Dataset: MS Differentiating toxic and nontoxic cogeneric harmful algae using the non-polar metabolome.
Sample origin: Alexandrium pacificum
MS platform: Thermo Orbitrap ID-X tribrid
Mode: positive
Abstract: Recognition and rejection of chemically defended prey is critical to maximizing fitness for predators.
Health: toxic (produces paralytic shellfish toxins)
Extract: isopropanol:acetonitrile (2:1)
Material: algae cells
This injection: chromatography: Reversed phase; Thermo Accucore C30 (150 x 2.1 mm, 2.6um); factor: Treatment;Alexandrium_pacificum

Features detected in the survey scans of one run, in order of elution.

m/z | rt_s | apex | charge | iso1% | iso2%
834.578 | 109 | 7.4e5 | 1 | 48 | 11
384.347 | 109 | 6.7e5 | 1 | 25 | -
426.394 | 109 | 5.0e5 | 1 | 34 | -
544.363 | 109 | 2.5e6 | 1 | 34 | 5
790.552 | 109 | 1.4e6 | 1 | 37 | 9
746.526 | 110 | 2.8e6 | 1 | 37 | 8
564.389 | 111 | 2.1e6 | 1 | 34 | 6
448.290 | 111 | 1.6e6 | 1 | 22 | -
284.331 | 111 | 6.4e5 | 1 | 25 | -
642.479 | 111 | 5.0e5 | 1 | 39 | -
574.325 | 112 | 3.0e6 | 1 | 25 | 4
403.233 | 112 | 5.7e5 | 1 | 37 | -
426.358 | 112 | 1.5e6 | - | - | -
363.289 | 112 | 1.1e6 | 1 | 28 | -
598.452 | 112 | 7.0e5 | 1 | 33 | -
395.277 | 112 | 5.3e5 | - | - | -
810.557 | 112 | 4.8e5 | 1 | 52 | -
554.426 | 113 | 1.1e6 | 1 | 31 | -
766.531 | 113 | 6.6e5 | 1 | 61 | -
307.227 | 113 | 1.5e6 | 1 | 21 | -
510.400 | 113 | 1.2e6 | 1 | 27 | -
531.350 | 113 | 1.0e6 | 1 | 23 | -
352.285 | 113 | 7.0e5 | 1 | 27 | -
438.342 | 114 | 4.4e6 | 1 | 25 | -
466.374 | 114 | 1.6e6 | 1 | 22 | -
487.325 | 114 | 9.3e5 | 1 | 40 | -
722.505 | 114 | 9.0e5 | 1 | 43 | 12
979.740 | 114 | 5.4e5 | - | - | -
563.377 | 114 | 2.5e6 | 1 | 16 | -
534.400 | 114 | 1.8e6 | 1 | 34 | -
394.316 | 114 | 1.7e6 | 1 | 23 | -
808.591 | 114 | 1.7e6 | 1 | 44 | 11
641.188 | 114 | 1.7e6 | 1 | 36 | 14
443.298 | 114 | 1.4e6 | 1 | 25 | -
678.479 | 114 | 1.1e6 | 1 | 39 | -
377.290 | 114 | 9.0e5 | 1 | 30 | -
227.201 | 114 | 7.3e5 | - | - | -
392.280 | 114 | 5.5e5 | - | - | -
582.364 | 115 | 1.5e6 | 1 | 35 | 11
634.452 | 115 | 1.5e6 | 1 | 28 | 8
422.348 | 115 | 1.5e6 | 1 | 24 | -
297.242 | 115 | 1.3e6 | 1 | 22 | -
399.272 | 115 | 1.2e6 | 1 | 19 | -
339.289 | 115 | 6.8e5 | 1 | 25 | -
825.557 | 115 | 5.7e5 | 1 | 40 | -
590.426 | 115 | 1.4e6 | 1 | 30 | -
279.232 | 115 | 1.2e6 | 1 | 21 | -
342.300 | 115 | 8.8e5 | 1 | 23 | -
319.224 | 115 | 8.7e5 | 1 | 27 | -
607.183 | 116 | 1.9e6 | 1 | 36 | 12
546.400 | 116 | 1.4e6 | 1 | 30 | 6
625.193 | 116 | 5.5e5 | 1 | 32 | 10
702.442 | 116 | 5.0e5 | 1 | 37 | -
582.402 | 116 | 5.0e5 | - | - | -
492.353 | 116 | 1.8e6 | - | - | -
360.362 | 116 | 1.2e6 | 1 | 23 | -
685.251 | 116 | 8.1e5 | 1 | 39 | 18
581.399 | 116 | 7.0e5 | - | - | -
440.337 | 116 | 6.2e5 | 1 | 21 | -
402.358 | 116 | 5.4e5 | 1 | 23 | -
502.374 | 117 | 1.2e6 | 1 | 21 | -
391.263 | 117 | 4.9e5 | 1 | 23 | -
442.389 | 118 | 8.3e5 | 1 | 24 | -
341.247 | 118 | 8.2e5 | - | - | -
458.348 | 118 | 7.5e5 | - | - | -
470.384 | 118 | 3.3e6 | 1 | 30 | -
337.237 | 118 | 1.7e6 | 1 | 21 | 6
369.264 | 118 | 1.5e6 | 1 | 28 | -
386.290 | 118 | 1.2e6 | 1 | 18 | -
365.269 | 118 | 1.0e6 | 1 | 25 | -
391.246 | 118 | 7.9e5 | 1 | 22 | -
442.353 | 118 | 6.3e5 | 1 | 27 | 24
372.347 | 118 | 5.6e5 | 1 | 30 | -
402.300 | 119 | 1.8e6 | 1 | 26 | -
325.358 | 119 | 1.6e6 | - | - | -
357.242 | 119 | 1.6e6 | 1 | 25 | -
305.211 | 119 | 6.8e5 | - | - | -
516.389 | 119 | 6.5e5 | - | - | -
840.477 | 120 | 7.1e5 | - | - | -
511.303 | 120 | 7.7e5 | - | - | -
757.039 | 120 | 6.2e5 | - | - | -
487.302 | 120 | 5.5e5 | - | - | -
173.448 | 121 | 9.4e5 | - | - | -
1491.089 | 121 | 7.7e5 | 1 | 79 | -
534.381 | 121 | 6.4e5 | - | - | -
493.476 | 121 | 5.9e5 | - | - | -
1002.224 | 121 | 7.8e5 | - | - | -
528.330 | 121 | 5.2e5 | - | - | -
173.449 | 121 | 4.7e5 | - | - | -
648.891 | 122 | 1.4e6 | - | - | -
963.567 | 122 | 1.2e6 | 1 | 82 | -
535.321 | 122 | 1.1e6 | 1 | 42 | -
574.395 | 122 | 7.6e5 | 1 | 38 | -
757.541 | 122 | 5.6e5 | - | - | -
1278.745 | 123 | 1.7e6 | 1 | 79 | 35
1306.776 | 123 | 6.9e5 | 1 | 90 | -
630.379 | 123 | 6.8e5 | - | - | -
377.236 | 123 | 5.8e5 | - | - | -
570.358 | 123 | 5.8e5 | - | - | -
580.343 | 123 | 5.5e5 | - | - | -
776.573 | 123 | 5.4e5 | - | - | -
658.510 | 123 | 4.8e5 | - | - | -
659.513 | 123 | 4.8e5 | - | - | -
613.352 | 123 | 4.2e6 | 1 | 45 | -
524.343 | 123 | 1.7e6 | 1 | 33 | -
688.521 | 123 | 9.9e5 | 1 | 28 | -
732.547 | 123 | 7.8e5 | - | - | -
614.484 | 123 | 7.5e5 | 1 | 32 | -
311.294 | 123 | 7.1e5 | - | - | -
645.256 | 123 | 6.6e5 | - | - | -
570.457 | 124 | 9.0e5 | 1 | 44 | -
526.431 | 124 | 8.8e5 | - | - | -
644.494 | 124 | 1.1e6 | 1 | 48 | -
502.316 | 124 | 6.4e5 | 1 | 39 | -
615.404 | 124 | 6.3e5 | - | - | -
485.290 | 124 | 5.0e5 | 1 | 34 | -
507.271 | 124 | 4.9e5 | - | - | -
516.389 | 125 | 3.3e6 | 1 | 36 | 4
530.348 | 125 | 1.7e6 | 1 | 36 | -
600.468 | 125 | 1.1e6 | 1 | 42 | -
482.405 | 125 | 9.2e5 | 1 | 28 | -
385.342 | 125 | 8.3e5 | 1 | 21 | -
309.242 | 125 | 7.4e5 | 1 | 17 | -
556.442 | 125 | 1.8e6 | 1 | 29 | -
438.379 | 125 | 7.0e5 | - | - | -
530.405 | 125 | 5.5e5 | 1 | 41 | -
391.263 | 125 | 4.7e5 | 1 | 31 | -
512.416 | 126 | 2.0e6 | 1 | 23 | -
589.319 | 126 | 1.5e6 | 1 | 33 | -
587.321 | 126 | 1.3e6 | 1 | 42 | -
540.330 | 126 | 1.2e6 | 1 | 34 | -
415.212 | 126 | 1.2e6 | 1 | 18 | -
438.288 | 126 | 8.4e5 | 1 | 34 | -
626.426 | 126 | 7.6e5 | 1 | 32 | -
410.257 | 126 | 6.7e5 | 1 | 18 | -
746.520 | 126 | 1.3e6 | 1 | 51 | 10
641.188 | 126 | 6.2e5 | 1 | 42 | -
701.246 | 126 | 5.3e5 | 1 | 63 | -
468.389 | 127 | 1.9e6 | 1 | 24 | -
635.466 | 127 | 1.8e6 | 1 | 32 | -
653.477 | 127 | 9.5e5 | 1 | 37 | -
630.511 | 127 | 7.4e5 | - | - | -
648.522 | 127 | 5.2e5 | - | - | -
701.282 | 128 | 4.1e6 | 1 | 46 | 15
735.498 | 128 | 1.7e6 | 1 | 52 | 11
424.363 | 128 | 1.7e6 | 1 | 30 | -
730.542 | 128 | 6.8e5 | 1 | 45 | 27
658.542 | 128 | 6.3e5 | 1 | 38 | -
429.319 | 128 | 5.6e5 | - | - | -
663.207 | 128 | 4.9e5 | - | - | -
641.225 | 128 | 2.1e6 | 1 | 48 | 19
774.557 | 128 | 7.7e5 | 1 | 57 | -
728.329 | 128 | 6.4e5 | 1 | 57 | -
336.326 | 128 | 5.8e5 | - | - | -
385.292 | 128 | 5.3e5 | - | - | -
686.282 | 128 | 5.3e5 | - | - | -
856.557 | 129 | 3.5e6 | 1 | 54 | 17
730.531 | 129 | 1.8e6 | 1 | 45 | 11
618.379 | 129 | 1.8e6 | 1 | 47 | -
380.337 | 129 | 1.0e6 | 1 | 24 | -
548.301 | 129 | 1.0e6 | 1 | 44 | -
531.274 | 129 | 1.0e6 | 1 | 29 | -
576.332 | 129 | 9.2e5 | 1 | 35 | -
632.395 | 129 | 8.2e5 | 1 | 49 | -
363.310 | 129 | 6.8e5 | 1 | 34 | -
381.336 | 129 | 5.5e5 | - | - | -
834.533 | 129 | 5.1e5 | - | - | -
640.442 | 129 | 3.2e6 | 1 | 39 | 8
835.529 | 129 | 2.2e6 | 1 | 51 | 19
830.574 | 129 | 1.0e6 | 1 | 52 | -
675.267 | 129 | 8.6e5 | 1 | 49 | 15
848.584 | 129 | 8.6e5 | 1 | 65 | -
870.572 | 129 | 8.5e5 | 1 | 45 | -
660.429 | 129 | 8.3e5 | 1 | 31 | -
664.361 | 129 | 7.9e5 | 1 | 48 | -
319.284 | 129 | 7.5e5 | - | - | -
853.540 | 129 | 7.4e5 | 1 | 70 | 23
590.351 | 129 | 6.3e5 | - | - | -
732.484 | 130 | 3.7e6 | 1 | 54 | 11
686.505 | 130 | 2.9e6 | 1 | 32 | 6
403.284 | 130 | 2.4e6 | 1 | 22 | -
744.505 | 130 | 1.7e6 | 1 | 52 | 10
1278.745 | 130 | 1.4e6 | 1 | 85 | 39
1055.622 | 130 | 1.0e6 | 1 | 60 | 31
311.237 | 130 | 8.7e5 | 1 | 21 | -
755.521 | 130 | 7.6e5 | 1 | 62 | -
675.401 | 130 | 6.2e5 | - | - | -
1283.701 | 130 | 6.2e5 | 1 | 103 | -
571.342 | 130 | 6.0e5 | 1 | 48 | -
704.452 | 130 | 5.8e5 | 1 | 44 | -
535.321 | 130 | 5.8e5 | - | - | -
834.615 | 130 | 5.1e5 | 1 | 44 | -
642.479 | 130 | 4.0e6 | 1 | 38 | 6
352.321 | 130 | 9.5e5 | 1 | 25 | -
790.589 | 130 | 7.6e5 | 1 | 47 | -
312.363 | 130 | 7.0e5 | - | - | -
880.509 | 130 | 6.8e5 | 1 | 46 | -
630.379 | 130 | 6.5e5 | 1 | 47 | -
374.378 | 130 | 6.4e5 | 1 | 23 | -
637.305 | 131 | 2.2e6 | 1 | 34 | 5
504.390 | 131 | 1.3e6 | 1 | 35 | -
702.536 | 131 | 9.4e5 | 1 | 47 | -
746.563 | 131 | 8.3e5 | 1 | 47 | -
659.287 | 131 | 5.1e5 | 1 | 44 | -
554.426 | 131 | 4.2e6 | 1 | 30 | -
510.364 | 131 | 9.4e5 | 1 | 30 | -
353.389 | 132 | 1.8e6 | 1 | 26 | -
435.395 | 132 | 1.3e6 | 1 | 24 | -
658.510 | 132 | 1.0e6 | 1 | 42 | -
369.348 | 132 | 8.0e5 | 1 | 33 | -
915.559 | 132 | 5.9e5 | 1 | 54 | -
559.382 | 132 | 4.8e5 | 1 | 25 | -
356.316 | 132 | 3.7e6 | 1 | 22 | -
516.389 | 132 | 2.3e6 | 1 | 26 | -
510.400 | 132 | 2.2e6 | 1 | 29 | -
614.484 | 132 | 1.6e6 | 1 | 30 | -
980.558 | 132 | 1.3e6 | 1 | 58 | 16
584.416 | 132 | 1.3e6 | 1 | 32 | -
279.232 | 132 | 1.2e6 | - | - | -
398.363 | 132 | 8.1e5 | 1 | 38 | -
758.472 | 132 | 6.1e5 | 1 | 38 | -
609.198 | 132 | 5.7e5 | 1 | 41 | -
339.289 | 132 | 5.0e5 | - | - | -
570.458 | 133 | 1.5e6 | 1 | 29 | 11
466.374 | 133 | 1.5e6 | 1 | 25 | -
868.509 | 133 | 1.4e6 | 1 | 46 | -
351.253 | 133 | 1.1e6 | 1 | 27 | -
333.240 | 133 | 7.9e5 | 1 | 29 | -
369.384 | 133 | 6.7e5 | - | - | -
471.329 | 133 | 5.6e5 | - | - | -
348.203 | 133 | 5.5e5 | - | - | -
422.348 | 134 | 6.6e5 | - | - | -
412.379 | 134 | 5.9e5 | 1 | 35 | -
536.379 | 134 | 4.8e5 | - | - | -
526.431 | 134 | 1.6e6 | 1 | 44 | -
400.379 | 134 | 1.0e6 | - | - | -
430.389 | 134 | 1.0e6 | 1 | 24 | -
639.531 | 134 | 9.6e5 | 1 | 39 | -
484.436 | 134 | 7.5e5 | 1 | 38 | -
615.404 | 134 | 7.1e5 | 1 | 57 | -
1451.851 | 134 | 5.4e5 | 1 | 91 | -
664.419 | 134 | 5.2e5 | 1 | 42 | -
519.408 | 135 | 4.2e6 | - | - | -
772.521 | 135 | 1.6e6 | 1 | 44 | 8
794.503 | 135 | 9.3e5 | 1 | 34 | -
1729.149 | 135 | 6.1e5 | 1 | 76 | 51
882.609 | 135 | 3.6e6 | 1 | 49 | 19
482.405 | 135 | 1.7e6 | 1 | 27 | -
868.557 | 135 | 9.2e5 | 1 | 67 | -
774.552 | 135 | 8.7e5 | 1 | 48 | -
816.490 | 135 | 8.7e5 | 1 | 47 | -
680.473 | 135 | 7.3e5 | 1 | 50 | -
554.176 | 135 | 6.0e5 | 1 | 22 | -
910.604 | 135 | 4.8e5 | - | - | -
896.588 | 136 | 1.6e6 | 1 | 58 | -
892.555 | 136 | 1.2e6 | - | - | -
756.456 | 136 | 7.2e5 | 1 | 45 | -
691.467 | 136 | 5.6e5 | 2 | 74 | -
381.420 | 136 | 4.5e6 | 1 | 29 | -
438.379 | 136 | 1.6e6 | 1 | 26 | -
669.454 | 136 | 6.6e5 | 2 | 54 | -
676.500 | 136 | 6.5e5 | 1 | 56 | -
848.631 | 136 | 5.4e5 | 1 | 55 | -
394.353 | 137 | 1.7e6 | 1 | 24 | -
554.345 | 137 | 1.3e6 | - | - | -
786.536 | 137 | 1.1e6 | 1 | 45 | -
377.326 | 137 | 9.2e5 | 1 | 24 | -
386.327 | 137 | 7.8e5 | - | - | -
804.605 | 137 | 7.2e5 | 1 | 35 | -
647.441 | 137 | 5.6e5 | 2 | 64 | -
289.216 | 137 | 2.5e6 | - | - | -
818.505 | 137 | 1.7e6 | 1 | 48 | 14
333.300 | 137 | 1.3e6 | - | - | -
760.578 | 137 | 9.2e5 | 1 | 53 | -
350.326 | 137 | 8.6e5 | - | - | -
500.395 | 137 | 7.9e5 | 1 | 30 | -
488.794 | 137 | 6.9e5 | 2 | 67 | -
625.428 | 137 | 6.5e5 | 2 | 70 | -
1354.867 | 137 | 4.9e5 | 1 | 55 | -
402.300 | 138 | 2.4e6 | 1 | 31 | -
1008.589 | 138 | 2.0e6 | 1 | 63 | 19
716.552 | 138 | 1.2e6 | 1 | 49 | -
407.436 | 138 | 9.5e5 | 1 | 22 | -
487.795 | 138 | 8.2e5 | 2 | 61 | -
603.415 | 138 | 6.1e5 | 2 | 89 | -
685.500 | 138 | 6.0e5 | - | - | -
894.561 | 139 | 1.1e6 | 1 | 41 | 15
772.536 | 139 | 9.5e5 | 1 | 55 | -
581.401 | 139 | 7.7e5 | 2 | 54 | -
893.558 | 139 | 7.7e5 | - | - | -
672.526 | 139 | 1.2e6 | 1 | 34 | -
353.341 | 139 | 9.6e5 | 1 | 22 | -
559.388 | 139 | 7.1e5 | 2 | 52 | -
784.468 | 139 | 7.1e5 | 1 | 37 | -
798.483 | 139 | 7.0e5 | 1 | 50 | -
714.390 | 139 | 5.8e5 | - | - | -
637.515 | 139 | 5.7e5 | 1 | 53 | -
427.303 | 140 | 2.2e6 | 1 | 19 | -
387.311 | 140 | 6.6e5 | - | - | -
749.568 | 140 | 6.3e5 | 1 | 50 | -
662.463 | 140 | 5.2e5 | - | - | -
667.418 | 140 | 5.1e5 | 1 | 60 | -
628.500 | 140 | 1.6e6 | 1 | 37 | -
864.620 | 140 | 1.1e6 | 1 | 67 | -
838.546 | 140 | 1.0e6 | 1 | 64 | -
537.375 | 140 | 9.0e5 | 2 | 46 | -
502.810 | 140 | 5.6e5 | 2 | 58 | -
515.362 | 140 | 5.0e5 | 2 | 63 | -
629.347 | 141 | 1.9e6 | 1 | 53 | -
584.473 | 141 | 1.8e6 | 1 | 35 | -
908.540 | 141 | 1.2e6 | 1 | 52 | -
624.447 | 141 | 1.2e6 | 1 | 51 | -
734.463 | 141 | 7.5e5 | 1 | 47 | -
887.480 | 141 | 7.4e5 | 1 | 45 | -
924.639 | 141 | 6.9e5 | - | - | -
776.510 | 141 | 6.2e5 | 1 | 59 | -
968.664 | 141 | 5.4e5 | 1 | 61 | -
910.640 | 141 | 1.7e6 | 1 | 64 | 18
508.436 | 141 | 9.4e5 | 1 | 44 | -
485.360 | 141 | 7.7e5 | - | - | -
409.347 | 141 | 6.9e5 | 1 | 30 | -
728.510 | 141 | 6.6e5 | 1 | 58 | -
414.442 | 141 | 5.9e5 | - | - | -
802.589 | 141 | 5.7e5 | 1 | 44 | -
354.337 | 141 | 4.7e5 | - | - | -
540.447 | 142 | 2.7e6 | 1 | 21 | -
758.563 | 142 | 1.2e6 | 1 | 35 | -
400.426 | 142 | 1.2e6 | 1 | 23 | -
880.613 | 142 | 8.2e5 | 1 | 75 | -
904.589 | 142 | 7.3e5 | - | - | -
980.719 | 142 | 7.3e5 | 1 | 59 | -
872.631 | 142 | 6.1e5 | - | - | -
912.620 | 142 | 3.7e6 | 1 | 53 | 16
496.421 | 142 | 2.2e6 | 1 | 24 | -
966.703 | 142 | 1.8e6 | 1 | 68 | -
431.384 | 142 | 1.0e6 | - | - | -
836.586 | 142 | 7.3e5 | 1 | 60 | -
899.634 | 142 | 7.1e5 | 1 | 70 | -
714.536 | 143 | 1.6e6 | 1 | 42 | -
792.560 | 143 | 7.1e5 | 1 | 49 | -
828.605 | 143 | 7.1e5 | 1 | 72 | -
844.521 | 143 | 5.1e5 | 1 | 62 | -
850.604 | 143 | 5.0e5 | 1 | 80 | -
1010.657 | 143 | 5.0e5 | 1 | 48 | -
670.510 | 144 | 1.6e6 | 1 | 34 | -
452.395 | 144 | 1.5e6 | 1 | 31 | -
501.376 | 144 | 7.9e5 | 1 | 25 | -
748.534 | 144 | 6.3e5 | 1 | 34 | -
748.407 | 144 | 5.8e5 | 1 | 49 | -
819.497 | 144 | 5.2e5 | 1 | 36 | -
685.577 | 144 | 2.6e6 | - | - | -
374.307 | 144 | 1.9e6 | 1 | 25 | 22
903.596 | 144 | 1.8e6 | 1 | 81 | -
815.527 | 144 | 1.6e6 | 1 | 48 | -
457.350 | 144 | 1.4e6 | 1 | 24 | -
846.573 | 144 | 1.1e6 | 1 | 55 | -
864.583 | 144 | 1.0e6 | 1 | 48 | -
812.588 | 144 | 9.7e5 | 1 | 49 | -
479.334 | 144 | 9.3e5 | 1 | 29 | -
1360.070 | 144 | 8.6e5 | 1 | 79 | -
941.648 | 144 | 8.5e5 | 1 | 62 | -
789.635 | 144 | 7.2e5 | 1 | 49 | -
340.394 | 144 | 6.3e5 | - | - | -
474.379 | 144 | 5.9e5 | - | - | -
775.471 | 144 | 5.6e5 | 1 | 38 | -
693.434 | 144 | 5.6e5 | - | - | -
291.232 | 144 | 5.5e5 | - | - | -
707.503 | 144 | 5.3e5 | 1 | 61 | -
719.492 | 144 | 4.9e5 | - | - | -
774.594 | 144 | 4.9e5 | - | - | -
936.693 | 144 | 4.8e5 | 1 | 45 | -
475.376 | 144 | 4.8e5 | - | - | -
703.588 | 145 | 2.2e6 | - | - | -
832.593 | 145 | 1.8e6 | 1 | 47 | -
313.274 | 145 | 1.4e6 | 1 | 19 | -
683.544 | 145 | 1.2e6 | 1 | 42 | -
533.255 | 145 | 9.7e5 | 1 | 37 | -
348.311 | 145 | 8.2e5 | - | - | -
848.588 | 145 | 7.7e5 | 1 | 51 | -
920.586 | 145 | 6.7e5 | 1 | 61 | -
798.536 | 145 | 5.1e5 | 1 | 62 | -
789.534 | 145 | 5.1e5 | 1 | 40 | -
674.463 | 145 | 3.8e6 | 1 | 51 | 14
713.511 | 145 | 3.7e6 | 1 | 59 | 16
679.418 | 145 | 3.5e6 | 1 | 41 | 10
406.329 | 145 | 2.0e6 | 1 | 22 | -
626.484 | 145 | 1.9e6 | 1 | 35 | -
331.284 | 145 | 1.7e6 | 1 | 23 | -
408.368 | 145 | 1.2e6 | 1 | 18 | -
413.324 | 145 | 1.2e6 | 1 | 29 | -
631.439 | 145 | 1.1e6 | 1 | 34 | 25
712.515 | 145 | 1.0e6 | - | - | -
784.578 | 145 | 9.3e5 | 1 | 50 | -
846.536 | 145 | 9.2e5 | 1 | 55 | -
992.594 | 145 | 6.2e5 | 1 | 49 | -
732.616 | 145 | 5.3e5 | 1 | 51 | -
587.413 | 146 | 1.5e6 | - | - | -
701.481 | 146 | 1.0e6 | - | - | -
826.568 | 146 | 9.1e5 | 1 | 37 | -
841.616 | 146 | 8.6e5 | 1 | 38 | -
